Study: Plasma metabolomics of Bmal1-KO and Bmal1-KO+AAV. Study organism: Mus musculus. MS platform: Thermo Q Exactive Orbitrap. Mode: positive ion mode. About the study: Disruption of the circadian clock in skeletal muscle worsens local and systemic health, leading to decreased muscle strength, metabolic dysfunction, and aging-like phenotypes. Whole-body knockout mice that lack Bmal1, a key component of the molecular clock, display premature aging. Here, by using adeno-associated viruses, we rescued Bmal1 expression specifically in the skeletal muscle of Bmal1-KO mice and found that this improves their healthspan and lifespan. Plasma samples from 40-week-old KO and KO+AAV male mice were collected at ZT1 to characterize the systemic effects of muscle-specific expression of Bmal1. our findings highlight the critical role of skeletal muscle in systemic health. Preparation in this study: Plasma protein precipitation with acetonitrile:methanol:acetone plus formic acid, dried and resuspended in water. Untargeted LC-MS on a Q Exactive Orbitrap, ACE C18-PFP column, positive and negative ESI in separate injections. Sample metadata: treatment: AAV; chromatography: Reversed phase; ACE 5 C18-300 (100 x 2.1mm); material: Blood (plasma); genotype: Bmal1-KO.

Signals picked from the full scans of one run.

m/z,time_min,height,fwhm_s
147.044,3.59,1.7e6,5
142.096,3.59,1.3e6,5
182.081,3.59,2.2e8,5
165.054,3.59,3.8e7,5
136.075,3.59,2.0e7,5
188.101,3.59,1.6e7,5
119.049,3.59,2.3e6,5
220.036,3.59,1.5e6,4
107.049,3.59,1.3e6,280
171.074,3.60,2.4e6,5
184.086,3.61,1.7e6,5
79.018,3.62,1.3e6,234
140.068,3.63,2.5e6,11
158.961,3.64,1.8e6,289
159.969,3.89,1.3e6,194
129.055,4.07,1.2e6,5
146.081,4.61,1.9e6,7
173.078,4.65,1.8e6,6
204.123,4.88,5.7e7,10
153.065,5.31,2.0e6,7
175.047,5.65,2.3e6,10
153.066,5.65,1.9e6,10
229.154,6.03,2.6e6,7
247.128,6.06,1.5e6,3
90.526,6.30,2.0e6,38
279.100,6.32,1.2e6,3
83.061,6.34,1.2e6,2
167.083,6.34,2.5e6,3
171.102,6.34,2.0e6,3
83.061,6.34,1.5e6,4
166.086,6.35,6.9e8,3
120.081,6.35,1.8e8,3
172.106,6.35,5.1e7,3
188.067,6.35,1.4e7,3
126.101,6.35,1.1e7,3
149.059,6.35,9.4e6,3
131.049,6.35,5.6e6,3
103.054,6.35,3.5e6,3
107.049,6.35,1.7e6,4
204.042,6.35,1.7e6,2
267.133,6.37,2.4e6,2
140.068,6.42,1.8e6,13
209.091,6.58,5.6e6,3
203.052,6.61,1.4e6,2
156.042,6.61,1.9e6,3
245.149,6.69,1.9e6,2
127.050,6.71,4.6e6,2
220.117,6.71,1.0e7,2
242.099,6.71,1.6e6,2
217.104,6.72,3.1e6,2
195.122,6.72,2.8e6,2
240.180,6.72,2.6e6,2
218.138,6.74,1.0e7,2
160.075,6.95,1.9e6,2
156.042,7.04,1.5e6,6
160.096,7.17,4.4e6,3
297.144,7.18,1.2e6,3
219.043,7.19,6.8e6,3
239.148,7.21,1.3e6,3
114.091,7.21,4.6e6,3
261.144,7.32,1.2e6,2
160.096,7.48,1.4e6,3
232.154,7.50,3.5e6,2
261.144,7.51,7.1e6,3
232.154,7.58,2.3e7,2
175.053,7.59,2.1e6,2
132.044,7.67,3.2e6,2
90.526,7.75,2.4e6,86
102.034,7.75,1.7e6,12
140.068,7.79,2.0e6,12
246.071,7.80,2.2e6,3
230.097,7.80,8.1e6,3
83.061,7.80,2.3e6,2
227.078,7.80,1.0e7,3
415.223,7.80,2.1e6,2
208.115,7.81,3.3e8,2
191.089,7.81,1.4e8,2
207.109,7.81,3.8e6,2
162.110,7.81,3.5e6,2
409.186,7.81,3.2e6,2
147.066,7.81,3.1e6,2
190.083,7.81,2.2e6,2
90.526,7.81,1.7e6,1
147.099,7.81,1.5e6,2
132.077,7.81,1.3e6,3
205.097,7.81,4.2e8,2
188.070,7.81,2.0e8,2
412.205,7.81,4.9e6,2
159.091,7.81,4.8e6,2
146.060,7.81,4.6e6,2
118.065,7.81,2.9e6,2
144.080,7.81,1.9e6,2
117.056,7.81,1.5e6,2
119.072,7.81,1.8e6,2
134.093,7.81,1.5e6,2
118.086,7.82,5.9e6,4
130.065,7.82,2.8e6,3
132.081,7.82,2.1e6,2
231.170,7.82,1.4e6,2
243.052,7.83,3.6e6,3
83.061,7.83,2.6e6,3
140.068,7.85,1.9e6,19
190.049,7.88,1.4e6,3
295.128,7.95,3.1e6,3
338.086,8.06,4.5e6,2
379.202,8.07,3.5e6,3
99.531,8.08,1.5e6,225
198.106,8.09,4.1e7,2
105.034,8.15,9.7e6,2
202.047,8.15,1.9e6,2
180.065,8.15,2.2e7,2
114.128,8.16,1.6e6,2
160.133,8.17,7.6e6,2
246.169,8.17,1.2e6,2
176.037,8.19,1.6e6,3
134.060,8.28,2.6e6,5
340.102,8.30,7.3e6,2
246.169,8.30,4.8e6,2
220.115,8.30,4.3e6,2
217.097,8.30,6.5e6,2
83.061,8.30,2.0e6,3
90.526,8.36,2.8e6,226
111.020,8.36,1.7e6,2
167.106,8.37,1.4e6,3
174.112,8.45,4.3e6,3
128.107,8.45,1.6e6,3
132.102,8.45,1.3e6,3
194.081,8.49,1.2e7,3
137.132,8.57,1.4e6,5
140.068,8.65,1.6e6,24
192.065,8.66,1.5e6,3
174.112,8.72,3.9e6,2
134.045,8.73,1.5e7,3
256.078,8.73,2.3e6,2
178.034,8.73,1.3e6,3
116.034,8.73,1.2e6,3
134.060,8.94,2.2e6,3
208.096,8.99,2.2e6,3
185.114,8.99,1.8e6,3
163.132,9.00,3.6e6,3
452.736,9.04,2.2e6,4
260.185,9.14,2.1e6,2
208.096,9.25,3.9e6,3
270.169,9.39,1.7e6,3
247.107,9.39,1.7e6,3
206.081,9.43,3.6e6,3
171.149,9.54,2.8e6,3
131.049,9.58,7.2e6,3
206.081,9.58,4.6e6,3
614.344,9.61,4.1e6,3
200.128,9.80,1.9e6,3
200.128,9.89,2.2e6,3
146.060,9.94,4.6e6,3
176.070,10.05,2.0e6,3
140.068,10.10,1.8e6,84
83.061,10.19,4.0e6,4
182.081,10.20,1.4e8,3
165.054,10.20,2.2e7,2
136.075,10.20,1.5e7,3
180.065,10.20,6.9e6,3
226.070,10.20,5.3e6,2
123.044,10.20,2.9e6,2
119.049,10.20,1.7e6,2
173.539,10.20,1.3e6,3
147.044,10.20,1.3e6,2
304.114,10.20,9.7e6,2
190.086,10.74,4.2e6,3
130.065,10.74,1.2e6,3
347.221,10.82,5.4e6,3
140.068,10.82,2.5e6,45
246.242,10.97,3.8e6,3
130.086,11.07,1.4e7,3
132.102,11.08,6.7e6,3
176.091,11.08,2.0e6,3
163.111,11.33,4.4e6,3
102.034,11.46,5.0e6,82
94.045,11.46,1.6e6,172
158.154,11.52,6.5e6,3
83.061,11.57,5.7e6,5
165.542,11.58,1.4e6,5
288.120,11.58,9.2e6,3
575.233,11.58,2.9e6,3
103.054,11.59,1.6e6,3
120.081,11.59,7.5e7,3
210.075,11.59,8.4e6,3
166.086,11.60,2.9e8,3
164.070,11.60,1.3e7,3
149.059,11.60,2.8e6,3
146.060,11.60,1.9e6,3
131.049,11.60,1.7e6,3
205.097,11.61,3.8e7,3
249.086,11.61,3.2e7,3
188.070,11.61,1.8e7,3
327.130,11.61,9.7e6,2
305.148,11.61,3.1e6,2
159.091,11.61,2.8e6,3
231.076,11.61,1.6e6,3
130.065,11.61,1.2e6,3
90.526,11.70,2.2e6,91
137.132,11.80,1.3e6,4
306.263,11.82,2.2e6,3
140.068,12.02,1.6e6,88
274.273,12.13,1.6e7,3
230.247,12.18,1.5e6,3
171.138,12.36,2.1e6,4
153.127,12.36,1.4e6,4
398.240,12.68,2.1e6,3
393.285,12.69,1.5e7,3
376.258,12.69,8.4e6,3
468.307,12.72,2.0e6,3
235.132,12.76,1.3e6,6
179.106,12.78,1.8e6,3
518.323,12.80,2.4e6,3
295.190,12.91,1.8e6,3
104.107,12.95,2.9e6,5
494.323,12.96,6.5e6,4
478.292,13.01,3.8e6,3
502.292,13.03,4.2e6,3
526.292,13.04,4.6e6,3
542.320,13.12,3.1e6,5
111.039,13.12,1.4e6,19
279.646,13.13,1.6e6,3
520.339,13.14,5.5e7,3
544.338,13.14,1.9e7,3
568.338,13.14,9.7e6,3
83.061,13.15,8.8e6,6
569.341,13.15,3.1e6,3
478.292,13.16,9.7e6,3
526.291,13.16,7.4e6,3
502.292,13.16,8.4e6,3
250.118,13.17,1.4e6,3
482.323,13.22,1.4e6,4
104.107,13.23,2.6e6,3
590.320,13.24,1.9e6,2
568.338,13.25,3.2e7,3
566.320,13.26,1.4e6,4
544.338,13.27,5.7e7,3
83.061,13.27,7.8e6,8
520.339,13.28,1.8e8,4
542.320,13.28,4.5e6,7
279.646,13.30,2.7e6,5
302.304,13.34,2.1e6,3
183.080,13.34,2.1e6,3
199.169,13.37,1.6e6,4
104.107,13.40,3.1e6,12
118.086,13.40,3.7e6,23
140.068,13.45,1.2e6,11
546.354,13.49,1.8e6,4
195.101,13.54,2.7e7,3
167.070,13.54,3.7e6,3
496.339,13.55,2.7e7,3
518.320,13.55,3.5e6,4
454.292,13.57,4.5e6,3
546.354,13.63,6.0e6,5
83.061,13.73,9.2e6,9
199.169,13.73,1.5e6,8
570.353,13.73,1.3e6,4
991.670,13.73,1.1e7,3
496.339,13.73,2.1e8,4
399.249,13.73,2.0e7,3
518.320,13.73,5.0e6,9
519.323,13.75,1.4e6,9
522.354,13.76,7.9e6,4
480.308,13.77,1.9e6,3
522.354,13.92,6.2e7,4
544.336,13.92,4.2e6,7
204.138,13.97,1.3e6,3
104.107,13.99,2.6e6,18
221.153,14.05,5.6e6,3
165.091,14.05,2.2e6,3
303.231,14.05,2.1e6,3
243.135,14.05,2.1e6,3
238.179,14.05,1.6e6,3
548.370,14.19,3.0e6,4
510.354,14.29,3.2e6,4
235.169,14.33,2.1e6,3
482.323,14.63,3.2e6,3
524.370,14.68,8.1e6,5
786.599,14.79,5.7e6,16
279.158,14.83,4.5e6,4
149.023,14.83,4.0e6,4
313.142,14.83,2.0e6,2
104.107,14.83,1.4e6,2
482.404,14.83,1.2e6,5
205.085,14.83,2.4e6,3
524.370,14.87,9.4e7,5
310.161,14.87,2.1e6,6
546.351,14.90,3.2e6,10
438.378,14.90,1.7e6,5
550.385,14.97,4.0e6,4
394.351,14.97,1.8e6,5
104.107,14.97,1.4e6,9
350.325,15.05,1.2e6,5
110.020,15.12,8.6e6,97
98.512,15.13,3.3e6,97
199.169,15.16,1.4e6,4
355.283,15.24,1.0e7,3
263.236,15.24,3.4e6,3
337.272,15.24,3.1e6,3
355.283,15.40,1.3e6,3
810.598,15.82,4.8e6,112
329.246,15.85,2.9e6,3
339.288,16.07,1.7e6,3
357.298,16.07,5.1e6,3
305.246,16.08,1.8e6,3
315.252,16.13,1.6e6,4
552.401,16.29,1.8e6,7
808.580,16.33,1.8e6,5
832.580,16.33,1.5e6,7
140.068,16.33,1.2e6,3
281.246,16.34,1.3e6,4
434.228,16.41,4.3e6,97
226.179,16.82,2.3e6,3
228.195,16.82,2.8e6,3
338.340,16.85,3.2e7,5
111.020,16.85,4.0e6,127
112.018,16.85,1.5e6,127
83.061,16.89,1.1e7,16
118.086,16.89,4.7e6,35
760.583,16.92,5.0e6,74
782.566,16.99,2.6e6,10
228.195,17.00,2.0e6,1
113.071,17.02,7.6e6,1
140.081,17.03,1.0e7,3
139.074,17.03,3.6e6,3
163.097,17.03,2.9e6,2
98.071,17.03,1.4e6,3
156.076,17.03,1.2e6,3
124.087,17.03,2.4e8,2
99.055,17.03,9.9e6,3
112.051,17.03,4.2e6,3
125.084,17.03,2.3e6,2
136.087,17.03,1.3e6,3
100.063,17.03,1.7e7,3
179.092,17.03,8.8e6,3
85.040,17.03,7.9e6,4
72.069,17.03,2.7e6,3
197.103,17.03,2.1e6,3
81.045,17.04,5.6e6,4
123.079,17.06,9.2e7,4
82.053,17.06,2.0e7,4
